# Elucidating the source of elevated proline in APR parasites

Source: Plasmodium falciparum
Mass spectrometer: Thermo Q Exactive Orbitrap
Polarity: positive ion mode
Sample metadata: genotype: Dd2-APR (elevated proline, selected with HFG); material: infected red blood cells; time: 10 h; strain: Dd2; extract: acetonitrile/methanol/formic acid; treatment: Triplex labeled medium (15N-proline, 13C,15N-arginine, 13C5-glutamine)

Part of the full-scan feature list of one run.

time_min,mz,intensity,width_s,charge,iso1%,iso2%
0.32,158.049,4.2e5,2,-,-,-
0.32,82.060,3.0e5,1,-,-,-
0.32,214.054,7.3e5,2,-,-,-
0.32,158.004,2.5e5,2,-,-,-
0.32,208.043,1.5e5,3,-,-,-
0.32,214.131,1.2e5,1,-,-,-
0.33,137.095,1.4e5,1,-,-,-
0.34,212.575,2.7e5,3,-,-,-
0.34,141.019,1.6e5,1,-,-,-
0.34,123.116,1.1e5,2,-,-,-
0.35,115.075,1.4e5,1,-,-,-
0.36,214.126,3.5e5,2,-,-,-
0.37,214.054,6.8e5,1,-,-,-
0.37,158.080,3.8e5,1,-,-,-
0.37,214.064,1.9e5,2,-,-,-
0.37,114.066,1.6e5,2,-,-,-
0.37,125.083,1.4e5,1,-,-,-
0.38,172.957,5.9e5,3,-,-,-
0.38,143.959,5.2e5,2,-,-,-
0.38,101.071,4.4e5,11,-,-,-
0.38,131.930,4.3e5,1,-,-,-
0.38,113.964,4.2e5,3,-,-,-
0.38,88.076,4.1e5,6,-,-,-
0.38,140.996,3.4e5,3,-,-,-
0.38,223.054,3.2e5,3,-,-,-
0.38,161.970,3.2e5,2,-,-,-
0.38,107.070,3.2e5,5,-,-,-
0.38,97.040,2.4e5,3,-,-,-
0.38,263.082,2.2e5,2,-,-,-
0.38,97.969,2.0e5,1,-,-,-
0.38,89.060,2.0e5,10,-,-,-
0.38,192.139,2.0e5,27,-,-,-
0.38,262.074,1.9e5,1,-,-,-
0.38,102.091,1.8e5,9,-,-,-
0.38,149.941,1.8e5,2,-,-,-
0.38,139.963,1.7e5,2,-,-,-
0.38,145.955,1.7e5,3,-,-,-
0.38,116.071,1.6e5,9,-,-,-
0.38,96.044,1.6e5,11,-,-,-
0.38,111.055,1.4e5,11,-,-,-
